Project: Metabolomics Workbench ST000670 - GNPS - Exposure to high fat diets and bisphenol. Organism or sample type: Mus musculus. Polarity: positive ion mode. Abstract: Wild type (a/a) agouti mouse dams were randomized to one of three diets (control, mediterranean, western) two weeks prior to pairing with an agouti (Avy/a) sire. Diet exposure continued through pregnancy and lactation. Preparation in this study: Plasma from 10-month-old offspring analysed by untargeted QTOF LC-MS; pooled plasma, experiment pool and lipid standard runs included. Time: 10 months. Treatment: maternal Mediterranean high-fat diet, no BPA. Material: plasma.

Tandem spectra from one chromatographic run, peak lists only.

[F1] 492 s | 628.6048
262.253 1020 / 264.269 1380 / 282.279 303 / 419.351 223 / 576.537 9999 / 610.593 587 / 628.604 6025

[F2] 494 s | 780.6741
184.072 324 / 264.268 1133 / 337.274 1362 / 339.288 1678 / 361.273 374 / 365.305 1134 / 367.320 1571 / 575.501 523 / 597.486 1786 / 600.614 743 / 608.395 325 / 629.550 6379 / 639.566 442 / 643.529 713 / 647.559 1696 / 664.451 479 / 664.600 6758 / 721.474 1998 / 737.552 537 / 745.625 835 / 778.122 347 / 780.670 9999

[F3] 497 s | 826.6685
184.073 1543 / 264.269 105 / 282.281 268 / 300.293 220 / 318.302 89 / 340.357 120 / 436.344 95 / 604.603 273 / 622.616 2036 / 630.577 97 / 640.624 3784 / 643.623 81 / 766.600 145 / 767.615 155 / 826.672 9999

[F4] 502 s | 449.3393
59.063 9999 / 149.023 3110 / 167.034 949 / 279.162 488 / 391.287 3227 / 413.266 2019 / 436.344 3942 / 449.339 4646

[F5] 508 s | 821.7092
184.073 951 / 264.269 3225 / 282.278 346 / 602.625 361 / 614.624 1554 / 616.638 434 / 632.636 4433 / 638.637 291 / 650.642 405 / 671.628 1979 / 753.534 208 / 762.637 846 / 763.609 322 / 794.684 9999 / 812.612 6918 / 812.693 2477 / 821.702 7133

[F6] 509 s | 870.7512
59.062 269 / 184.072 1282 / 264.267 341 / 614.624 508 / 632.630 1207 / 638.650 490 / 671.624 778 / 762.636 1481 / 763.593 432 / 783.576 849 / 787.611 386 / 794.682 2636 / 811.609 348 / 812.604 3000 / 812.688 1168 / 821.529 762 / 821.573 421 / 821.704 9999 / 822.640 269 / 837.681 339 / 838.692 263 / 870.746 8598

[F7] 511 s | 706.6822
59.063 1688 / 264.266 98 / 381.302 68 / 495.265 85 / 551.331 129 / 605.605 59 / 607.392 145 / 630.618 226 / 648.626 65 / 662.650 143 / 663.456 350 / 670.614 2336 / 680.583 85 / 680.668 1550 / 704.423 67 / 704.455 56 / 706.685 9999

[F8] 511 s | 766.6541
467.374 1362 / 493.387 2162 / 577.520 994 / 630.622 518 / 663.461 292 / 670.611 1006 / 680.671 703 / 706.683 9999 / 766.654 5244

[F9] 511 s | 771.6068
467.374 1976 / 493.391 3213 / 515.372 119 / 577.520 2286 / 663.469 127 / 670.615 727 / 680.672 366 / 706.683 4868 / 766.537 294 / 766.574 361 / 766.658 5659 / 769.132 124 / 771.611 9999

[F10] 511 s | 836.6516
184.073 2492 / 577.526 266 / 599.502 261 / 695.633 1759 / 706.689 284 / 723.497 260 / 766.654 222 / 771.611 1317 / 782.570 9999

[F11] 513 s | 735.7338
88.113 3105 / 184.074 299 / 264.270 466 / 282.279 139 / 369.351 134 / 612.609 302 / 616.181 425 / 630.619 2282 / 644.597 4548 / 648.635 816 / 676.517 150 / 676.625 3325 / 733.424 96 / 735.738 9999

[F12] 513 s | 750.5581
88.114 711 / 102.128 416 / 264.268 389 / 282.278 427 / 369.352 2300 / 609.569 259 / 612.601 272 / 616.175 350 / 630.622 2558 / 631.625 288 / 644.598 1089 / 648.629 895 / 649.632 286 / 676.621 898 / 735.574 2454 / 735.651 325 / 735.735 9999 / 750.560 6843

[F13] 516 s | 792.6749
88.113 430 / 184.072 245 / 310.308 131 / 491.377 265 / 493.391 3044 / 495.404 198 / 519.408 386 / 577.515 247 / 603.535 1345 / 631.567 228 / 641.552 191 / 651.528 67 / 666.600 80 / 670.613 70 / 671.559 1514 / 671.616 2448 / 709.423 79 / 709.554 86 / 709.589 104 / 709.707 206 / 775.650 73 / 792.676 9999

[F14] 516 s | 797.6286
184.072 202 / 491.373 198 / 493.388 1659 / 495.404 102 / 515.372 137 / 519.401 209 / 577.514 115 / 603.535 957 / 671.561 210 / 671.616 254 / 737.439 115 / 775.629 116 / 792.553 90 / 792.674 4196 / 797.627 9999

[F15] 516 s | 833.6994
59.064 432 / 184.073 443 / 493.391 314 / 515.368 250 / 650.522 1241 / 774.508 1236 / 792.677 822 / 797.628 9999 / 833.701 6188

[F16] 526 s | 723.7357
88.113 2817 / 147.116 290 / 161.133 323 / 264.268 388 / 301.217 295 / 302.218 238 / 319.228 326 / 369.352 5580 / 370.356 7782 / 579.534 5912 / 618.620 2054 / 636.629 865 / 650.653 326 / 663.458 287 / 668.651 316 / 670.566 316 / 688.576 620 / 690.638 2846 / 694.542 874 / 694.683 3444 / 706.583 356 / 723.734 9999

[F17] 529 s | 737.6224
59.062 1095 / 102.129 69 / 369.301 72 / 383.317 303 / 383.365 64 / 384.370 64 / 411.347 138 / 439.376 338 / 450.296 67 / 467.414 75 / 495.443 198 / 523.469 55 / 551.503 223 / 579.538 296 / 645.439 328 / 656.474 77 / 656.580 1004 / 656.654 73 / 702.580 105 / 720.515 82 / 720.586 124 / 737.620 9999

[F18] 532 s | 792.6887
88.113 1544 / 184.073 1197 / 185.076 236 / 310.310 811 / 385.274 608 / 616.186 230 / 727.560 2063 / 763.618 9999 / 792.681 5747

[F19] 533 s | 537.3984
300.058 139 / 391.285 687 / 413.268 1225 / 436.333 359 / 436.359 641 / 478.335 409 / 478.389 6733 / 478.422 225 / 537.393 9999

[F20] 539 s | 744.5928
184.072 355 / 197.081 665 / 264.268 503 / 310.312 244 / 369.353 538 / 579.537 301 / 603.538 398 / 632.634 2737 / 650.643 783 / 720.527 224 / 727.564 507 / 737.549 250 / 737.619 394 / 737.752 9999 / 744.597 2389

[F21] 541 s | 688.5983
252.268 203 / 264.269 2334 / 282.280 353 / 367.340 171 / 369.353 686 / 503.307 390 / 602.630 220 / 614.627 924 / 632.570 1417 / 632.636 7489 / 671.565 161 / 688.604 9999

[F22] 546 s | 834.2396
184.073 3061 / 239.092 530 / 299.061 1211 / 355.071 2071 / 356.079 489 / 357.069 668 / 373.079 401 / 415.037 406 / 429.096 572 / 503.111 356 / 505.112 408 / 647.461 2588 / 649.513 1426 / 773.518 1497 / 775.518 384 / 830.567 1890 / 830.704 7283 / 831.701 1149 / 832.243 6047 / 832.584 9999 / 832.705 1809 / 834.243 6361

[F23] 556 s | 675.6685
281.284 267 / 360.352 6215 / 638.581 503 / 640.627 9999 / 641.694 1721 / 641.912 552 / 642.070 671 / 642.109 788 / 642.278 2193 / 642.477 1654 / 642.667 1230 / 642.876 825 / 658.640 743 / 675.665 1145

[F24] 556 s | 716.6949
59.063 3742 / 640.630 294 / 680.621 3752 / 703.698 9999 / 716.692 7646

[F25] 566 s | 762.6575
184.073 2683 / 185.077 173 / 186.078 81 / 263.238 90 / 463.380 1958 / 465.395 2843 / 467.410 218 / 489.395 950 / 491.411 239 / 517.426 85 / 519.444 111 / 547.474 141 / 573.491 285 / 575.506 1180 / 601.521 1594 / 616.179 129 / 680.624 1385 / 686.618 79 / 702.608 86 / 745.635 469 / 760.192 201 / 762.660 9999

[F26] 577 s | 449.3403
59.062 9999 / 149.023 896 / 177.005 364 / 177.042 508 / 195.017 1412 / 195.052 938 / 219.056 946 / 237.064 728 / 237.100 211 / 279.091 1929 / 279.157 338 / 449.336 5590

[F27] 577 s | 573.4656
59.064 4267 / 195.015 323 / 279.090 258 / 449.174 490 / 449.244 926 / 449.302 817 / 449.337 9999 / 449.382 981 / 449.474 490 / 555.558 606 / 556.396 546 / 573.465 5263

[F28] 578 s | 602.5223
88.112 5571 / 193.209 123 / 212.118 1135 / 212.138 278 / 356.287 167 / 449.344 935 / 449.368 561 / 468.111 382 / 571.649 422 / 573.371 528 / 573.472 2783 / 573.516 211 / 573.549 317 / 602.520 9999

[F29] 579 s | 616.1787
175.132 75 / 251.048 162 / 307.113 581 / 325.223 150 / 363.170 746 / 391.283 140 / 419.234 419 / 475.298 565 / 479.290 162 / 492.185 78 / 492.238 70 / 492.317 219 / 492.361 78 / 492.403 3210 / 492.528 211 / 497.140 118 / 535.349 122 / 556.176 100 / 557.167 1299 / 616.179 9999

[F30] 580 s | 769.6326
463.374 87 / 465.393 366 / 467.411 1060 / 489.392 72 / 491.409 1265 / 493.430 78 / 513.391 76 / 519.439 102 / 547.470 101 / 549.492 105 / 575.506 1139 / 577.516 178 / 579.537 146 / 603.536 157 / 760.587 174 / 764.520 82 / 764.580 160 / 764.677 3379 / 767.174 103 / 769.634 9999

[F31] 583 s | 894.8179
302.249 611 / 549.489 841 / 575.503 2923 / 577.520 9999 / 579.532 2334 / 596.476 1276 / 597.482 2271 / 598.492 1796 / 599.497 2281 / 601.518 3369 / 603.535 6514 / 605.551 923 / 807.577 430 / 808.580 1976 / 831.719 1195 / 859.716 742 / 859.775 1846 / 860.600 410 / 860.635 395 / 860.742 7250 / 877.726 2459 / 877.781 1871

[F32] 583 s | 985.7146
602.523 266 / 603.535 562 / 604.539 1030 / 886.799 502 / 904.814 194 / 921.751 8681 / 985.716 9999

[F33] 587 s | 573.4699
59.062 529 / 413.268 3630 / 478.282 250 / 478.389 9999 / 573.473 1077

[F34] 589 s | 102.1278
58.068 274 / 60.047 3261 / 60.083 2403 / 74.098 149 / 102.130 9999

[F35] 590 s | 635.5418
135.118 673 / 149.022 1148 / 203.181 413 / 249.184 571 / 251.050 1433 / 259.242 699 / 287.281 368 / 307.110 1268 / 363.174 3112 / 369.354 5444 / 391.285 1554 / 419.236 963 / 429.373 4057 / 436.346 1133 / 436.382 302 / 475.293 3391 / 475.318 1025 / 492.315 321 / 492.407 9999 / 538.455 336 / 618.441 540 / 635.545 4467

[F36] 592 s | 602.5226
88.112 2768 / 135.114 360 / 147.117 450 / 161.133 471 / 175.148 369 / 189.159 681 / 203.181 265 / 211.168 360 / 212.117 901 / 215.179 409 / 217.204 879 / 243.205 868 / 245.228 388 / 255.211 395 / 259.244 299 / 334.287 453 / 369.351 9999 / 413.288 377 / 440.423 390 / 602.526 2885

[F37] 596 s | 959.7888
59.061 979 / 599.501 421 / 600.506 1009 / 601.511 933 / 648.509 620 / 649.511 451 / 874.703 289 / 899.663 515 / 899.709 508 / 929.750 514 / 935.785 1319 / 946.779 9667 / 959.784 9999

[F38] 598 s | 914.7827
88.113 4168 / 339.294 238 / 559.472 235 / 575.503 513 / 577.520 4819 / 587.501 241 / 588.502 244 / 599.498 272 / 601.520 468 / 603.536 412 / 615.501 574 / 641.512 915 / 856.743 698 / 862.806 230 / 879.751 292 / 880.741 901 / 885.700 1026 / 885.766 9999 / 897.764 317

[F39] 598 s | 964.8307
88.113 1405 / 203.180 360 / 263.238 308 / 269.227 492 / 287.236 281 / 337.274 1843 / 361.275 286 / 597.490 388 / 599.505 5683 / 601.516 245 / 623.504 9999 / 625.519 295 / 647.503 4438 / 649.518 317 / 927.743 1539 / 944.769 4877 / 964.825 8554

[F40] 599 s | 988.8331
59.063 531 / 88.113 1399 / 601.523 251 / 623.508 562 / 625.521 282 / 669.490 221 / 925.539 498 / 943.791 262 / 944.770 451 / 953.853 284 / 960.863 264 / 964.776 392 / 964.827 1717 / 971.624 223 / 971.842 245 / 973.728 9999 / 973.808 9632 / 978.676 1243 / 978.757 2300 / 978.846 7203 / 978.917 550 / 985.695 568

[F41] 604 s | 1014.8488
88.113 1300 / 325.211 491 / 623.496 385 / 623.524 321 / 639.496 695 / 901.727 941 / 902.717 772 / 903.736 4162 / 911.728 357 / 925.670 446 / 925.724 2929 / 927.736 704 / 928.739 7084 / 928.822 2137 / 941.719 1356 / 954.680 857 / 985.710 6420 / 985.769 959 / 985.817 6938 / 985.896 928 / 986.718 290 / 1014.845 9999

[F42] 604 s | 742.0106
313.276 67 / 496.453 85 / 576.844 122 / 577.853 2333 / 577.883 222 / 659.933 1013 / 742.012 9999

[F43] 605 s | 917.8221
575.500 224 / 578.523 375 / 601.520 311 / 602.527 685 / 603.534 261 / 604.541 615 / 618.524 223 / 621.487 489 / 901.729 9999 / 911.784 4139

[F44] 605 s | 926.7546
602.526 473 / 604.536 282 / 618.516 210 / 622.614 245 / 646.489 220 / 901.729 1606 / 908.850 201 / 911.779 635 / 917.702 9999 / 917.797 1236 / 918.707 247 / 923.758 210

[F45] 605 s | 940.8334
88.113 1658 / 577.519 964 / 629.556 116 / 923.773 150 / 926.731 929 / 926.807 220 / 937.799 5341 / 940.826 9999

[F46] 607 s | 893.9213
495.439 413 / 533.454 709 / 535.474 2264 / 537.489 351 / 547.475 837 / 549.488 865 / 559.473 1437 / 561.486 1680 / 573.488 1732 / 575.505 2350 / 577.518 355 / 587.503 771 / 601.523 371 / 603.531 265 / 768.709 891 / 815.706 284 / 832.580 633 / 832.608 245 / 832.745 9999 / 846.679 251 / 858.736 244 / 877.734 314

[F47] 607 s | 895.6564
549.489 3897 / 550.494 5821 / 573.490 1694 / 574.492 1963 / 575.503 794 / 576.510 698 / 596.477 1110 / 597.492 1002 / 599.506 9999 / 601.522 1230 / 603.538 811 / 604.538 1413 / 621.488 700 / 622.494 1541 / 623.506 822 / 624.507 1267 / 625.523 701 / 626.525 986 / 832.744 1524 / 878.734 4667 / 879.743 4105 / 893.703 714

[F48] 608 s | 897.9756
245.227 222 / 261.222 390 / 263.238 668 / 264.242 318 / 337.275 572 / 338.279 322 / 573.489 230 / 574.494 404 / 597.490 1587 / 598.494 2856 / 599.504 7543 / 600.507 9999 / 601.521 2590 / 602.112 312 / 602.522 3195 / 618.520 215 / 626.525 485 / 768.629 209 / 862.741 1178 / 880.747 9823 / 881.751 362 / 894.901 680

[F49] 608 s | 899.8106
263.238 286 / 264.241 229 / 337.275 207 / 597.489 261 / 598.493 854 / 599.503 3367 / 600.509 8342 / 601.515 9999 / 602.519 8740 / 603.529 1218 / 604.533 881 / 864.745 607 / 880.749 495 / 881.754 317 / 882.760 7293 / 896.903 322

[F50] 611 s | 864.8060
88.113 344 / 551.505 209 / 559.474 975 / 561.490 4707 / 563.506 932 / 573.490 909 / 575.500 709 / 577.519 359 / 585.488 720 / 587.504 660 / 599.506 2541 / 601.521 1587 / 605.547 329 / 823.719 219 / 841.732 1350 / 858.756 9999

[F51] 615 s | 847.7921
263.238 295 / 547.474 2413 / 548.477 4531 / 549.489 4227 / 550.493 7560 / 551.502 230 / 552.508 303 / 573.490 3792 / 574.493 8065 / 575.505 5011 / 576.508 9999 / 577.519 418 / 578.523 700 / 601.520 1449 / 602.525 3802 / 604.537 304 / 812.723 332 / 830.734 1989 / 845.040 385

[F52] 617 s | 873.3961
261.222 241 / 263.238 540 / 313.275 293 / 337.275 222 / 573.490 3149 / 574.493 3095 / 575.503 9999 / 576.506 7660 / 577.519 1255 / 578.523 1340 / 599.504 7118 / 600.508 5991 / 601.520 2829 / 602.523 3003 / 604.538 209 / 838.739 599 / 855.746 1416 / 856.748 5136 / 870.972 454

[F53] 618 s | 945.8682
88.113 1312 / 89.116 354 / 102.128 304 / 577.513 244 / 591.533 422 / 599.506 3899 / 601.519 7572 / 603.533 628 / 604.539 548 / 625.518 331 / 627.539 292 / 646.555 258 / 881.757 690 / 881.787 250 / 895.866 280 / 913.799 9999 / 913.874 253

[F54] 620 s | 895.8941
535.471 1406 / 537.488 3979 / 547.479 265 / 549.488 1040 / 551.508 692 / 561.491 5019 / 563.505 1698 / 575.504 4502 / 577.522 1147 / 589.524 514 / 599.506 229 / 601.514 248 / 623.500 259 / 834.597 976 / 834.756 9999 / 879.753 207

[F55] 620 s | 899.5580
261.222 388 / 263.238 661 / 265.254 332 / 337.275 381 / 339.291 662 / 340.295 332 / 575.506 1390 / 576.509 2025 / 599.504 7815 / 600.507 8505 / 601.519 9729 / 602.522 9568 / 603.539 2110 / 604.538 3198 / 625.521 704 / 626.524 1609 / 627.536 392 / 628.539 825 / 864.754 1374 / 881.762 797 / 882.763 9999 / 896.910 802

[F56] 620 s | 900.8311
263.237 345 / 265.252 234 / 339.290 366 / 340.294 288 / 575.505 420 / 576.510 1130 / 577.512 879 / 599.506 2526 / 600.509 7560 / 601.515 9913 / 602.523 9999 / 603.528 8601 / 604.541 1657 / 605.543 1555 / 626.525 698 / 627.529 833 / 628.540 328 / 629.546 401 / 865.759 850 / 882.765 501 / 883.769 7703 / 897.907 539

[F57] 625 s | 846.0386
521.458 225 / 523.473 4614 / 549.489 9999 / 551.506 2680 / 575.502 203 / 577.520 5292 / 758.574 236 / 822.758 5205

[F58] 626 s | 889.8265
59.063 1584 / 563.503 391 / 575.510 434 / 577.518 336 / 587.506 1970 / 589.520 3870 / 590.523 262 / 591.530 449 / 599.505 1291 / 601.519 2090 / 603.533 393 / 613.526 453 / 868.848 845 / 869.763 1131 / 871.867 235 / 886.787 9999

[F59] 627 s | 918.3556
612.889 1577 / 613.893 9999 / 614.902 1720 / 918.354 9140

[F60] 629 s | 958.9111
60.083 225 / 102.129 9999 / 575.508 719 / 577.519 295 / 601.520 603 / 603.537 1501 / 627.537 353 / 629.552 1195 / 651.538 1328 / 653.555 705 / 677.551 504 / 933.794 949 / 950.820 3598 / 955.809 237

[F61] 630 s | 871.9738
159.117 227 / 161.132 403 / 175.145 215 / 199.140 215 / 215.178 298 / 233.226 387 / 255.213 537 / 261.256 229 / 287.280 206 / 367.336 4650 / 369.353 9999 / 575.509 674 / 601.519 274 / 688.510 559 / 688.536 240 / 688.604 2580 / 784.590 284

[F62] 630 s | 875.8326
263.238 473 / 264.241 218 / 265.254 278 / 313.275 247 / 339.292 263 / 574.492 213 / 575.504 7104 / 576.507 9799 / 577.519 5790 / 578.522 7582 / 601.519 6386 / 602.523 9999 / 603.538 1738 / 604.539 3359 / 840.754 470 / 858.765 3073 / 872.985 569

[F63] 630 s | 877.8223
263.237 206 / 264.242 230 / 265.251 312 / 575.504 3163 / 576.508 7057 / 577.514 8229 / 578.520 9999 / 579.528 4077 / 580.530 2989 / 601.520 2509 / 602.524 6442 / 603.528 5358 / 604.533 5637 / 605.542 972 / 606.546 710 / 858.767 233 / 860.773 1442 / 874.977 253 / 875.793 219
